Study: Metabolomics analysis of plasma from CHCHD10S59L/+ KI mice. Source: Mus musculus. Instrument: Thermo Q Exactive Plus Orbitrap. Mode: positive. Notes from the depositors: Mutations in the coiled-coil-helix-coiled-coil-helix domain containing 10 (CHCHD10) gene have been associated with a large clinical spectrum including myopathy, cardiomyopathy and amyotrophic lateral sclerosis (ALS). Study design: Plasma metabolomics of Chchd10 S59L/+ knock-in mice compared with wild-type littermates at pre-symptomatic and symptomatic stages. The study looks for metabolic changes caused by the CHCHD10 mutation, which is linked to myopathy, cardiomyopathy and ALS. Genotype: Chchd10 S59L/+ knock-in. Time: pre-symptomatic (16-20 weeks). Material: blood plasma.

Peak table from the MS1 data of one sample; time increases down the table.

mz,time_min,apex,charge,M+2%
628.196,1.13,3.2e5,-,-
386.379,1.13,3.0e5,-,-
299.201,1.13,1.5e6,1,-
733.543,1.13,1.2e6,1,-
536.167,1.13,1.1e6,1,34
205.123,1.13,8.9e5,-,-
359.223,1.13,8.5e5,-,-
217.196,1.13,7.3e5,-,-
341.212,1.13,7.0e5,-,-
187.149,1.13,7.0e5,-,-
163.076,1.13,5.8e5,-,-
159.081,1.13,5.1e5,-,-
142.078,1.13,4.6e5,-,-
251.201,1.13,4.6e5,-,-
201.091,1.13,4.3e5,-,-
305.176,1.13,3.9e5,-,-
237.113,1.13,3.8e5,-,-
153.128,1.13,3.7e5,-,-
558.489,1.13,3.6e5,-,-
313.238,1.13,3.5e5,-,-
146.105,1.13,3.5e5,-,-
271.243,1.13,3.4e5,-,-
590.482,1.13,3.0e5,-,-
365.197,1.14,1.9e6,1,-
165.091,1.14,1.5e6,-,-
367.213,1.14,1.5e6,1,-
682.366,1.14,1.2e6,1,-
383.208,1.14,8.0e5,-,-
316.200,1.14,8.0e5,-,-
297.186,1.14,6.4e5,-,-
808.575,1.14,6.4e5,1,-
702.556,1.14,6.4e5,-,-
626.480,1.14,6.2e5,-,-
554.458,1.14,4.8e5,-,-
337.025,1.14,4.5e5,-,-
826.585,1.14,4.2e5,-,-
249.149,1.14,4.2e5,-,-
295.191,1.14,3.7e5,-,-
355.191,1.14,3.6e5,-,-
405.192,1.14,3.5e5,-,-
175.076,1.14,3.3e5,-,-
731.527,1.14,3.0e5,-,-
459.342,1.14,9.3e5,-,-
329.176,1.14,8.1e5,-,-
167.071,1.14,6.8e5,-,-
313.181,1.14,6.7e5,-,-
193.086,1.14,6.3e5,-,-
811.594,1.14,5.9e5,-,-
487.373,1.14,5.8e5,-,-
598.485,1.14,5.2e5,-,-
345.171,1.14,4.5e5,-,-
612.465,1.14,4.5e5,-,-
757.612,1.14,4.4e5,-,-
568.474,1.14,3.8e5,-,-
782.559,1.14,3.6e5,-,-
525.322,1.14,3.5e5,-,-
177.164,1.14,3.3e5,-,-
649.395,1.14,3.2e5,-,-
588.500,1.14,2.9e5,-,-
149.024,1.14,1.9e6,-,-
353.233,1.14,1.0e6,-,-
717.548,1.14,1.0e6,-,-
794.595,1.14,8.0e5,1,-
371.102,1.14,6.6e5,-,-
385.223,1.14,5.4e5,-,-
137.060,1.14,5.1e5,-,-
273.186,1.14,4.9e5,-,-
600.464,1.14,4.6e5,-,-
173.096,1.14,4.5e5,-,-
630.475,1.14,4.1e5,-,-
749.538,1.14,4.0e5,-,-
348.190,1.14,3.9e5,-,-
223.064,1.14,3.9e5,-,-
155.071,1.14,3.9e5,-,-
393.229,1.14,3.6e5,-,-
759.558,1.14,3.6e5,-,-
407.208,1.14,3.6e5,-,-
683.543,1.14,2.9e5,-,-
331.191,1.15,1.7e6,1,-
431.180,1.15,1.5e6,1,-
484.307,1.15,1.3e6,-,-
357.207,1.15,1.2e6,-,-
544.365,1.15,1.1e6,-,-
143.086,1.15,9.1e5,-,-
735.556,1.15,9.1e5,1,-
461.400,1.15,9.0e5,-,-
365.321,1.15,9.0e5,-,-
391.285,1.15,8.7e5,1,-
430.289,1.15,7.5e5,-,-
363.181,1.15,6.9e5,-,-
460.295,1.15,6.5e5,-,-
373.202,1.15,6.4e5,-,-
233.118,1.15,6.3e5,-,-
558.454,1.15,6.3e5,-,-
640.496,1.15,5.1e5,-,-
824.570,1.15,4.9e5,-,-
556.438,1.15,4.7e5,-,-
371.186,1.15,4.4e5,-,-
391.213,1.15,4.3e5,-,-
670.505,1.15,3.9e5,-,-
376.221,1.15,3.6e5,-,-
377.233,1.15,3.2e5,-,-
389.197,1.15,7.5e5,-,-
381.192,1.15,7.4e5,-,-
191.107,1.15,6.7e5,-,-
380.338,1.15,6.5e5,-,-
574.448,1.15,6.3e5,-,-
395.244,1.15,5.8e5,-,-
293.176,1.15,5.3e5,-,-
249.113,1.15,5.3e5,-,-
289.181,1.15,5.0e5,-,-
381.316,1.15,4.9e5,-,-
337.238,1.15,4.8e5,-,-
201.128,1.15,4.5e5,-,-
205.086,1.15,4.5e5,-,-
307.191,1.16,6.5e5,-,-
181.086,1.16,5.8e5,-,-
584.469,1.16,5.3e5,-,-
123.044,1.16,3.8e5,-,-
326.233,1.16,1.2e6,-,-
513.286,1.16,9.5e5,-,-
463.379,1.16,6.2e5,-,-
500.302,1.16,5.7e5,-,-
219.102,1.16,4.9e5,-,-
223.170,1.16,4.2e5,-,-
387.181,1.16,3.8e5,-,-
333.171,1.17,1.1e6,-,-
543.345,1.17,8.7e5,-,-
104.063,1.17,8.1e5,-,-
187.112,1.17,7.5e5,-,-
207.123,1.17,6.4e5,-,-
379.249,1.17,6.1e5,-,-
481.260,1.17,5.8e5,-,-
614.480,1.17,5.3e5,-,-
339.290,1.17,4.7e5,-,-
465.265,1.17,4.6e5,-,-
281.191,1.17,4.3e5,-,-
259.170,1.17,3.6e5,-,-
73.029,1.17,3.1e5,-,-
518.422,1.17,2.9e5,-,-
102.092,1.17,2.8e5,-,-
217.123,1.17,1.7e6,-,-
575.451,1.17,3.3e5,-,-
169.086,1.18,1.6e6,-,-
221.118,1.18,1.2e6,-,-
386.351,1.18,1.0e6,-,-
187.097,1.18,9.6e5,-,-
301.181,1.18,6.9e5,-,-
317.176,1.18,6.6e5,-,-
303.196,1.18,6.0e5,-,-
509.505,1.18,4.9e5,-,-
234.149,1.18,4.7e5,-,-
396.421,1.18,4.2e5,-,-
395.223,1.18,4.1e5,-,-
69.070,1.18,3.5e5,-,-
400.331,1.18,3.4e5,-,-
518.313,1.18,2.2e6,1,-
478.463,1.18,1.9e6,-,-
235.133,1.18,1.7e6,-,-
638.517,1.18,1.5e6,1,-
424.365,1.18,1.2e6,-,-
624.501,1.18,1.1e6,1,-
103.055,1.18,1.0e6,-,-
247.134,1.18,7.6e5,-,-
203.107,1.18,6.9e5,-,-
199.112,1.18,6.0e5,-,-
284.150,1.18,5.9e5,-,-
485.011,1.18,4.6e5,-,-
116.053,1.18,4.5e5,-,-
280.236,1.18,4.4e5,-,-
397.311,1.18,3.7e5,-,-
97.029,1.18,3.5e5,-,-
422.401,1.18,2.2e6,-,-
238.144,1.18,1.9e6,-,-
516.334,1.18,1.9e6,1,-
450.432,1.18,6.3e5,-,-
239.148,1.18,5.8e5,-,-
289.217,1.18,5.7e5,-,-
111.045,1.18,5.3e5,-,-
272.150,1.18,4.8e5,-,-
286.165,1.18,4.4e5,-,-
485.578,1.18,3.4e5,-,-
307.227,1.19,2.3e6,-,-
675.679,1.19,1.9e6,1,-
83.086,1.19,8.9e5,-,-
361.332,1.19,7.7e5,-,-
408.240,1.19,7.2e5,-,-
221.154,1.19,4.4e5,-,-
309.291,1.19,4.1e5,-,-
354.374,1.19,2.1e6,1,-
523.247,1.19,1.5e6,1,-
206.154,1.19,1.3e6,-,-
272.223,1.19,1.2e6,-,-
399.327,1.19,1.2e6,-,-
352.358,1.19,1.1e6,-,-
431.383,1.19,1.1e6,-,-
171.117,1.19,8.9e5,-,-
227.212,1.19,7.9e5,-,-
328.249,1.19,5.9e5,-,-
236.201,1.19,5.5e5,-,-
